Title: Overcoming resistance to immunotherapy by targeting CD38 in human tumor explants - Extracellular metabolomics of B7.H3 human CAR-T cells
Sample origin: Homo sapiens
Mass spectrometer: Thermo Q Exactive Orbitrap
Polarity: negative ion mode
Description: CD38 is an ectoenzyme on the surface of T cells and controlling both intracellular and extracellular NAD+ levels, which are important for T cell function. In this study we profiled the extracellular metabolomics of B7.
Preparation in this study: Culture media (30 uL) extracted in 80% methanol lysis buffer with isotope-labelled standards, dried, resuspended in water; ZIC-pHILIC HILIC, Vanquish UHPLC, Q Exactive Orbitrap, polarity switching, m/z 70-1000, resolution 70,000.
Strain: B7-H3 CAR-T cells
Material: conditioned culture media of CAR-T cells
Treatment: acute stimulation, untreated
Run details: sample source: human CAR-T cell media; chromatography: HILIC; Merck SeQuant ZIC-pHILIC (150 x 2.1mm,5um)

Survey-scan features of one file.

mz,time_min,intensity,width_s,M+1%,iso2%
88.012,8.87,3.5e5,27,-,-
199.019,8.89,2.5e6,24,-,-
439.148,8.89,2.3e6,10,-,-
212.020,8.89,1.7e6,9,-,-
123.061,8.89,1.7e6,11,-,-
291.071,8.89,1.5e6,11,-,-
294.069,8.89,1.4e6,14,-,-
158.046,8.89,1.3e6,8,-,-
134.894,8.89,1.1e6,7,-,-
857.351,8.89,1.1e6,11,-,-
153.030,8.89,6.9e5,14,-,-
173.045,8.89,6.6e5,9,-,-
217.118,8.89,6.0e5,14,-,-
127.997,8.89,4.2e5,15,-,-
94.925,8.91,2.9e6,29,-,-
242.051,8.91,2.4e6,11,-,-
263.096,8.91,1.4e6,11,-,-
70.946,8.91,1.2e6,10,-,-
237.124,8.91,1.1e6,15,-,-
166.038,8.91,1.1e6,11,-,-
74.025,8.91,1.1e6,10,-,-
291.083,8.91,1.0e6,18,-,-
141.019,8.91,1.0e6,13,-,-
155.011,8.91,9.8e5,30,-,-
217.114,8.91,9.2e5,15,-,-
190.039,8.91,7.6e5,13,-,-
323.061,8.93,2.8e6,27,-,-
217.020,8.93,2.2e6,10,-,-
176.056,8.93,2.1e6,8,-,-
228.993,8.93,1.9e6,14,-,-
168.024,8.93,1.4e6,8,-,-
391.088,8.93,1.3e6,19,-,-
201.051,8.93,1.0e6,9,-,-
110.072,8.93,8.7e5,10,-,-
139.051,8.93,8.6e5,7,-,-
237.061,8.93,8.2e5,9,-,-
160.061,8.93,7.6e5,26,-,-
241.029,8.93,6.8e5,21,-,-
534.551,8.93,5.8e5,9,-,-
305.051,8.95,1.5e6,31,-,-
194.049,8.95,1.1e6,9,-,-
112.015,8.95,1.0e6,13,-,-
351.121,8.95,9.4e5,13,-,-
334.125,8.95,9.3e5,10,-,-
208.985,8.95,8.7e5,8,-,-
84.951,8.95,7.9e5,16,-,-
218.039,8.95,7.5e5,15,-,-
214.049,8.97,2.0e6,22,-,-
183.006,8.97,1.1e6,15,-,-
316.026,8.97,8.4e5,15,-,-
162.012,8.97,5.4e5,8,-,-
159.066,8.97,4.9e5,7,-,-
82.954,8.99,2.3e6,11,-,-
162.077,8.99,1.0e6,11,-,-
179.019,8.99,9.3e5,11,-,-
248.069,8.99,8.9e5,6,-,-
318.010,8.99,8.1e5,13,-,-
165.062,8.99,7.5e5,3,-,-
343.089,8.99,7.1e5,10,-,-
110.899,8.99,5.5e5,10,-,-
91.740,8.99,4.3e5,15,-,-
195.810,9.01,1.6e6,11,-,-
343.041,9.01,1.2e6,11,-,-
364.056,9.01,1.0e6,10,-,-
268.017,9.01,6.8e5,14,-,-
383.099,9.03,2.2e6,10,-,-
197.807,9.03,2.0e6,13,-,-
309.063,9.03,1.3e6,10,-,-
336.062,9.03,1.0e6,9,-,-
335.042,9.03,8.3e5,7,-,-
224.995,9.03,7.0e5,6,-,-
337.105,9.03,6.7e5,8,-,-
191.037,9.03,6.3e5,13,-,-
107.035,9.03,4.9e5,13,-,-
369.084,9.05,3.0e6,7,19,-
345.104,9.05,2.1e6,10,-,-
131.054,9.05,1.7e6,11,-,-
222.998,9.05,1.7e6,8,-,-
181.071,9.05,1.6e6,16,-,-
331.088,9.05,1.6e6,7,-,-
84.009,9.05,1.4e6,32,-,-
159.030,9.05,1.2e6,21,-,-
268.103,9.05,1.1e6,7,-,-
368.088,9.05,8.5e5,9,-,-
387.059,9.05,7.3e5,8,-,-
385.116,9.05,6.6e5,14,-,-
298.114,9.05,6.0e5,22,-,-
103.040,9.05,3.7e5,23,-,-
310.114,9.07,2.4e6,10,-,-
527.122,9.07,2.4e6,7,-,-
532.155,9.07,1.8e6,14,-,-
449.077,9.07,1.4e6,11,-,-
164.071,9.07,1.4e6,22,-,-
165.096,9.07,1.2e6,10,-,-
526.126,9.07,1.2e6,8,-,-
92.047,9.07,1.1e6,8,-,-
431.066,9.07,6.6e5,13,-,-
148.043,9.07,6.6e5,13,-,-
178.072,9.07,4.2e5,13,-,-
479.084,9.07,4.2e5,5,-,-
88.274,9.07,3.2e5,8,-,-
83.014,9.08,2.7e6,6,-,-
235.045,9.08,2.4e6,30,-,-
112.051,9.08,1.7e6,13,-,-
172.061,9.08,1.2e6,15,-,-
194.045,9.08,6.1e5,14,-,-
239.022,9.08,4.5e5,10,-,-
180.065,9.08,3.8e5,7,-,-
255.071,9.10,6.3e5,11,-,-
341.108,9.10,6.0e5,10,-,-
193.035,9.10,3.9e5,9,-,-
163.061,9.10,3.8e5,7,-,-
99.008,9.12,2.2e6,8,-,-
493.100,9.12,1.7e6,11,25,-
540.141,9.12,1.6e6,17,-,-
249.024,9.12,1.4e6,13,-,-
317.024,9.12,1.2e6,10,-,-
225.061,9.12,8.8e5,13,-,-
110.024,9.12,7.9e5,26,-,-
299.097,9.12,7.8e5,7,-,-
155.035,9.12,7.2e5,27,-,-
153.017,9.12,6.8e5,13,-,-
282.033,9.12,6.7e5,21,-,-
371.099,9.12,5.3e5,10,-,-
239.077,9.12,5.2e5,10,-,-
116.972,9.12,4.9e5,8,-,-
237.061,9.12,4.7e5,10,-,-
427.060,9.12,4.6e5,10,-,-
351.092,9.12,3.7e5,7,-,-
287.057,9.12,3.4e5,8,-,-
405.080,9.12,2.9e5,14,-,-
89.002,9.12,2.9e5,8,-,-
83.014,9.14,3.1e6,9,-,-
73.029,9.14,2.2e6,16,-,-
141.019,9.14,1.3e6,18,-,-
151.984,9.14,1.1e6,13,-,-
425.063,9.14,1.1e6,14,-,-
72.993,9.14,9.5e5,17,-,-
176.071,9.14,9.3e5,44,-,-
112.040,9.14,8.4e5,45,-,-
483.091,9.14,5.5e5,7,-,-
549.172,9.14,4.5e5,9,-,-
282.064,9.14,4.4e5,9,-,-
81.034,9.14,3.7e5,8,-,-
216.050,9.14,3.3e5,14,-,-
293.009,9.16,1.7e6,13,-,-
264.072,9.16,1.3e6,14,-,-
177.040,9.16,1.0e6,15,-,-
330.051,9.16,8.9e5,18,-,-
148.991,9.16,8.9e5,14,-,-
135.045,9.16,8.4e5,145,-,-
221.012,9.16,7.5e5,9,-,-
215.055,9.16,5.9e5,9,-,-
492.103,9.16,5.0e5,10,-,-
208.934,9.16,4.5e5,10,-,-
176.038,9.16,4.0e5,9,-,-
113.020,9.16,3.9e5,8,-,-
381.101,9.16,3.7e5,5,-,-
281.087,9.16,2.9e5,7,-,-
127.051,9.18,3.1e6,3,-,-
265.056,9.18,2.1e6,13,-,-
205.052,9.18,1.4e6,22,-,-
118.980,9.18,1.1e6,15,-,-
278.981,9.18,3.8e5,10,-,-
187.042,9.18,3.6e5,26,-,-
463.092,9.18,3.6e5,8,-,-
157.050,9.18,2.9e5,13,-,-
546.171,9.20,1.8e6,10,-,-
335.061,9.20,1.3e6,13,-,-
115.040,9.20,1.1e6,34,-,-
223.045,9.20,4.9e5,13,-,-
455.085,9.20,4.8e5,8,-,-
139.040,9.20,4.6e5,13,-,-
206.067,9.20,4.2e5,11,-,-
181.050,9.20,3.6e5,8,-,-
173.045,9.20,3.6e5,16,-,-
162.056,9.20,3.5e5,18,-,-
97.029,9.22,2.0e6,19,-,-
155.994,9.22,1.1e6,9,-,-
395.099,9.22,9.2e5,11,-,-
435.078,9.22,8.3e5,21,-,-
391.068,9.22,6.6e5,9,-,-
137.024,9.22,5.3e5,23,-,-
453.105,9.22,5.3e5,10,-,-
511.110,9.22,4.4e5,11,-,-
351.110,9.22,4.3e5,11,-,-
444.086,9.22,4.2e5,7,-,-
397.079,9.22,4.0e5,18,-,-
137.035,9.22,3.9e5,14,-,-
199.061,9.22,3.4e5,8,-,-
109.029,9.22,3.4e5,23,-,-
471.079,9.22,3.3e5,13,-,-
117.036,9.22,3.0e5,9,-,-
262.056,9.22,2.9e5,15,-,-
245.030,9.24,2.1e6,18,14,-
554.158,9.24,2.0e6,10,-,-
91.040,9.24,1.5e6,104,-,-
445.082,9.24,1.4e6,8,-,-
239.064,9.24,1.2e6,8,-,-
361.007,9.24,1.2e6,10,-,-
